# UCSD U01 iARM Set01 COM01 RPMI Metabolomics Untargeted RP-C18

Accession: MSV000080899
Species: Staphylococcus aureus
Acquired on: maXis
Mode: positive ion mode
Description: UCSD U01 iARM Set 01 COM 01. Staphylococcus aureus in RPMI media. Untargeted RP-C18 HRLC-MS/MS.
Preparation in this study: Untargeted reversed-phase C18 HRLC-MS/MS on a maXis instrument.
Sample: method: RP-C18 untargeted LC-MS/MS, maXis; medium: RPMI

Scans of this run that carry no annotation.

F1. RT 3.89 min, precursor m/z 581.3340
70.073   36
110.079   21
116.078   22
120.088   14
182.054   15
183.158   34
211.153   30
223.163   15
226.127   16
229.163   100
251.160   13
263.080   15
326.218   16
378.176   15

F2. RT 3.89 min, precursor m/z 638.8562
70.074   24
110.078   16
116.079   13
120.088   17
136.083   17
183.157   18
203.111   12
211.154   18
217.141   14
227.110   12
229.164   100
230.167   14
244.139   18
245.122   11

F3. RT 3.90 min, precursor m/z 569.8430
70.073   43
86.105   34
171.157   41
185.174   41
199.116   30
213.169   34
217.142   30
227.111   32
229.164   61
245.124   100
342.190   57
358.214   36
455.278   53
472.307   31

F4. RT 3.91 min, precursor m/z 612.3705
70.073   21
120.088   22
171.158   75
199.117   39
199.152   100
217.143   20
227.112   52
229.127   22
245.130   37
342.193   44
344.192   80
455.278   43
583.338   73
584.342   29

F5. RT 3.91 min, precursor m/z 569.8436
70.073   48
120.089   30
171.158   35
185.174   45
213.168   42
217.141   33
227.113   39
229.164   69
245.123   100
342.191   60
358.217   33
427.279   26
455.278   56
472.307   26

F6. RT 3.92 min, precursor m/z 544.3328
70.074   64
110.079   87
116.079   100
120.089   41
127.095   84
155.090   87
183.157   63
211.152   46
229.164   89
251.158   31
279.155   31
348.215   56
392.238   29
461.299   35

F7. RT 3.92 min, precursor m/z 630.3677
70.073   18
110.079   14
116.079   8
120.089   9
183.157   18
187.116   27
211.153   12
217.143   9
229.164   100
230.167   12
244.139   13
245.127   13
255.122   11
283.117   12

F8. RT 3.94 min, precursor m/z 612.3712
70.074   22
120.088   23
171.158   85
199.116   43
199.153   100
227.111   49
229.126   32
245.134   34
342.192   50
344.192   78
427.282   22
455.278   46
583.337   64
584.341   29

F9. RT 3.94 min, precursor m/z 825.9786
199.117   17
227.112   33
230.123   28
296.206   22
331.172   20
344.192   100
345.195   19
455.277   15
583.338   50
584.341   20
626.366   19
707.426   17
725.437   43
726.439   19

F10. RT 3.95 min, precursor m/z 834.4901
199.116   17
227.111   34
230.123   33
244.138   25
296.207   21
331.172   23
344.192   100
345.196   19
583.337   45
584.340   18
626.366   21
707.426   19
725.436   46
726.440   19

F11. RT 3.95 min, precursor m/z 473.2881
118.073   19
145.110   9
174.136   81
175.140   16
215.127   47
215.147   68
231.158   100
232.162   30
243.123   10
259.154   47
260.156   10
360.202   57
361.205   15
473.286   10

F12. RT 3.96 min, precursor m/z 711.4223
199.116   39
227.111   49
229.127   21
247.138   12
298.186   29
342.192   14
344.192   100
345.195   18
397.256   39
455.277   18
496.325   35
497.329   11
583.337   36
584.341   15

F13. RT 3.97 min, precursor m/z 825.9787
199.116   17
227.111   37
230.123   30
296.207   24
331.171   20
344.192   100
345.195   19
455.275   18
583.338   50
584.340   18
626.366   18
707.425   18
725.436   39
726.440   17

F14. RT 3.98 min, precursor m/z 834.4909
199.117   20
227.111   41
229.163   53
230.123   44
244.139   35
245.123   60
296.206   18
331.173   16
344.192   100
345.195   18
455.276   17
583.338   54
584.339   22
725.435   33

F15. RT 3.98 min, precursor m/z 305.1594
130.073   61
132.052   74
133.055   8
146.068   15
156.054   9
157.084   46
158.068   100
173.080   15
174.065   18
175.095   36
185.078   8
202.058   8
219.085   50
243.157   9

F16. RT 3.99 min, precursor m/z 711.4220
70.073   16
199.116   43
227.112   55
229.127   21
229.163   13
298.186   30
342.192   16
344.192   100
345.195   20
397.256   36
455.275   20
496.325   32
583.339   33
584.340   16

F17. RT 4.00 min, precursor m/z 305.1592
130.073   71
132.052   88
146.068   20
157.084   51
158.068   100
159.072   11
172.121   17
173.080   9
174.063   16
175.094   33
186.138   9
201.074   7
219.085   46
243.158   9

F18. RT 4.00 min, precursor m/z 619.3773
185.172   11
213.169   16
227.111   14
229.163   15
344.192   21
393.982   15
415.982   12
455.278   11
456.000   16
476.006   18
478.001   34
540.018   100
558.029   31
583.337   15

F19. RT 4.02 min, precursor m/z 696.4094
70.073   13
86.104   11
120.089   10
200.148   45
228.143   12
229.163   10
245.123   100
246.127   10
342.191   24
455.278   20
472.305   10
583.337   33
584.340   12
638.364   16

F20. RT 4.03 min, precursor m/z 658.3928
70.073   25
120.088   19
197.137   19
211.153   17
217.142   21
227.111   25
229.163   22
245.123   100
296.205   21
342.191   39
344.192   31
455.277   34
583.340   41
584.341   18

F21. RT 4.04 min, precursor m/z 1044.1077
245.122   100
246.125   12
342.190   10
355.172   7
373.182   7
455.277   11
472.304   6
583.337   38
584.340   13
638.365   7
827.448   42
828.451   19
865.496   6
1032.633   10

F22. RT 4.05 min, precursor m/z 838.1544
197.136   7
226.127   9
245.122   100
246.125   13
340.172   16
342.192   12
453.257   16
455.276   16
583.338   36
584.340   13
638.366   13
653.376   18
827.449   17
828.451   9

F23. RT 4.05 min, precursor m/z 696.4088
70.074   12
120.088   10
200.148   37
228.143   9
229.163   13
245.122   100
246.128   11
342.192   21
409.256   9
427.282   10
455.276   20
583.338   28
584.339   12
638.367   17

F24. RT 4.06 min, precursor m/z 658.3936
70.073   15
120.088   18
183.157   11
211.154   12
217.143   14
227.111   12
229.162   13
245.123   100
246.127   12
342.192   27
344.192   16
427.278   12
455.276   19
583.336   23

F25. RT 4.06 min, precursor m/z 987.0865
229.163   7
245.122   100
246.126   11
342.192   10
344.192   6
355.171   6
373.183   7
455.277   10
472.305   6
583.337   38
584.342   10
751.453   8
827.447   25
828.451   11

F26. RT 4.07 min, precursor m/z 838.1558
197.138   8
226.127   8
245.122   100
246.125   12
340.172   13
342.191   13
453.257   14
455.277   17
583.337   34
584.339   13
638.366   10
653.376   14
827.448   15
828.451   7

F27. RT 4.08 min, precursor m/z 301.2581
84.089   86
85.110   7
95.093   8
129.109   42
130.094   100
147.120   24
154.166   5
301.259   12

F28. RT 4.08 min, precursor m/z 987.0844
229.164   7
245.122   100
246.126   13
342.191   12
344.191   7
355.171   8
373.181   5
455.278   11
472.304   6
583.337   36
584.343   13
751.453   6
827.447   26
828.451   12

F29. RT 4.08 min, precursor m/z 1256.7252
245.122   85
373.184   9
453.257   12
455.275   15
583.337   61
584.340   21
638.366   10
653.377   41
654.379   14
827.449   100
828.450   47
829.455   11
926.519   14
1032.630   16

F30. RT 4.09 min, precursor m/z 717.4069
70.073   27
169.142   28
215.148   29
229.163   76
244.137   100
245.122   100
253.237   41
281.232   47
310.150   26
409.219   47
455.278   27
508.286   24
583.338   45
584.340   24

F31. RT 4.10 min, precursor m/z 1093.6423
199.117   7
227.111   21
342.191   6
344.192   100
345.195   17
455.277   8
472.252   9
583.337   30
584.340   10
638.366   8
865.496   7
926.519   46
927.522   22
1032.631   9

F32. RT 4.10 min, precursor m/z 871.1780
199.116   15
226.127   13
227.111   32
340.171   20
342.191   17
344.192   100
345.195   17
453.257   22
455.276   19
583.338   49
584.339   17
638.365   16
653.376   30
654.381   10

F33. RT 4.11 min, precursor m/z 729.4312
70.073   23
199.116   31
200.148   85
227.112   49
228.142   31
229.127   24
229.163   19
245.135   25
342.191   34
344.192   100
455.276   38
583.337   76
584.341   30
638.364   34

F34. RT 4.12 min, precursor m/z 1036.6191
199.116   7
227.111   20
229.126   5
342.192   8
344.191   100
345.195   17
454.241   5
455.277   10
472.252   8
583.338   29
584.343   8
751.453   7
926.520   28
927.522   13

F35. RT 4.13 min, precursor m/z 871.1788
199.116   15
226.127   11
227.111   29
229.127   10
340.171   20
342.191   15
344.192   100
345.196   17
453.258   23
455.277   20
583.338   46
584.341   18
638.367   14
653.377   26

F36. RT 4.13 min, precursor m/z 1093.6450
199.117   6
227.111   19
344.192   100
345.195   17
455.276   8
472.252   9
583.338   29
584.340   10
638.364   7
865.499   7
926.519   45
927.522   22
928.525   7
1032.632   9

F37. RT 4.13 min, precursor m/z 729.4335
199.117   34
200.148   93
227.110   45
228.143   26
229.128   24
229.162   25
245.135   25
342.191   37
344.193   100
345.196   21
455.278   36
583.336   84
584.340   27
638.365   34

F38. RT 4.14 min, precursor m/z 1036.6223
199.116   5
227.111   20
229.126   6
342.192   8
344.192   100
345.195   17
455.276   11
472.252   8
472.303   5
583.338   29
584.339   9
751.451   7
926.520   27
927.522   14

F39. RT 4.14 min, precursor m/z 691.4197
70.074   38
183.157   32
199.115   44
211.152   47
227.111   55
229.127   28
229.163   75
245.133   44
342.190   56
344.192   100
455.277   48
583.340   68
584.340   28
638.367   35

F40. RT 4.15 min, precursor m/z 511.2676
130.073   12
227.126   100
228.130   16
229.163   10
255.122   81
256.125   16
283.117   18

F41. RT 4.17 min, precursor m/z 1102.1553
227.111   20
245.123   11
344.192   100
345.195   16
455.277   9
472.253   9
583.338   30
584.341   10
638.365   8
926.518   44
927.522   20
990.568   6
991.072   6
1032.631   8

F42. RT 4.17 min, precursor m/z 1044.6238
227.111   18
245.122   55
342.191   11
344.192   100
345.195   17
455.276   12
472.254   9
472.304   8
583.338   45
584.339   16
827.449   20
926.517   28
927.522   18
1032.630   8

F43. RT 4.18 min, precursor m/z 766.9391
169.141   42
227.111   36
310.149   44
342.191   24
344.192   82
381.223   55
409.219   100
410.221   27
455.277   29
480.293   21
508.288   76
509.292   25
583.336   72
584.341   26

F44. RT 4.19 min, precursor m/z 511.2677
70.073   19
116.078   8
130.073   19
171.155   9
183.156   9
227.125   98
228.130   21
229.163   26
244.143   9
245.130   13
255.121   100
256.124   24
268.079   11
283.120   20

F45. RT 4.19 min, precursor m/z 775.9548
169.141   44
227.112   33
229.163   26
310.150   35
324.108   19
344.192   85
381.223   44
409.218   100
455.277   25
480.293   20
508.289   67
509.292   20
583.337   69
607.359   24

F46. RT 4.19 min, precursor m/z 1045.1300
227.112   20
229.163   11
245.122   57
342.192   12
344.191   100
345.195   15
455.274   14
583.335   47
584.340   16
751.452   8
827.447   20
828.449   11
926.518   30
927.520   13

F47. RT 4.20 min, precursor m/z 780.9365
169.142   57
183.158   28
197.137   33
227.111   43
229.164   100
244.139   29
245.123   76
344.192   92
381.224   40
409.218   81
437.218   29
508.288   49
583.340   60
584.341   37

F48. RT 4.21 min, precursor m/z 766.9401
169.142   38
227.111   43
229.163   26
245.124   51
310.149   40
342.190   25
344.191   93
381.223   57
409.218   100
410.222   26
455.275   33
508.288   63
583.338   75
584.340   24

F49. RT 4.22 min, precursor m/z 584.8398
110.079   16
116.079   20
183.156   55
211.153   33
226.125   11
229.163   33
230.121   53
231.133   100
259.127   74
303.217   33
326.213   14
331.211   22
356.184   16
360.205   11

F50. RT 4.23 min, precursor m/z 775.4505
70.073   28
183.158   32
199.118   28
227.110   34
229.163   96
244.137   33
245.123   100
296.113   29
324.107   39
344.192   71
409.219   40
455.281   33
508.292   41
583.338   75

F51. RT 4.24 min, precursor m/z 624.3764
540.019   10
558.030   4
622.043   100

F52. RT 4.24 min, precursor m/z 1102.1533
227.111   19
229.164   9
245.122   14
342.191   7
344.192   100
345.194   17
455.275   8
472.250   10
583.337   30
584.343   10
638.368   8
926.518   37
927.522   19
1032.634   10

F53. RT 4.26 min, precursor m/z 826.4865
211.188   24
217.141   16
227.111   35
229.163   31
239.184   63
240.187   16
245.129   17
336.238   21
344.192   100
345.195   21
483.309   29
588.316   44
589.320   19
826.492   18

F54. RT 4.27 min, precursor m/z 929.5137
199.117   12
227.111   22
229.163   51
230.122   15
245.122   26
326.183   12
326.217   40
342.189   13
344.191   100
345.193   16
583.336   34
584.337   12
926.517   13
927.517   12

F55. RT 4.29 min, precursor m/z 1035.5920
227.111   11
229.163   23
245.122   100
342.189   11
344.191   54
345.194   13
455.276   13
583.336   55
584.342   19
638.365   18
827.442   31
828.448   16
926.520   15
1032.631   19

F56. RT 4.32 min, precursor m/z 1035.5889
227.113   12
229.163   21
245.122   100
342.191   13
344.192   46
455.277   16
583.337   56
584.341   20
638.363   21
639.365   12
827.446   40
828.449   19
926.518   16
1032.629   23

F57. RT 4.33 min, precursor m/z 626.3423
183.157   11
211.153   7
229.163   14
273.142   15
301.140   10
398.192   4
479.003   5
541.022   10
622.041   7
623.045   100
624.047   26

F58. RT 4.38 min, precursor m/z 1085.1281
227.110   22
229.162   11
344.191   100
345.194   14
409.254   11
455.275   11
583.337   38
584.340   10
638.367   20
848.466   10
926.515   35
927.522   16
1032.630   17
1083.571   13

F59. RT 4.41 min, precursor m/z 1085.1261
227.112   19
229.163   10
344.191   100
345.194   21
409.254   10
472.251   10
583.339   35
584.339   14
638.364   16
926.516   31
927.520   21
1032.630   17
1033.634   10
1083.571   28

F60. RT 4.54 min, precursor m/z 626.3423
183.157   14
211.152   10
229.163   5
273.142   19
301.138   11
326.216   4
541.022   13
559.022   4
622.041   6
623.044   100
624.046   28
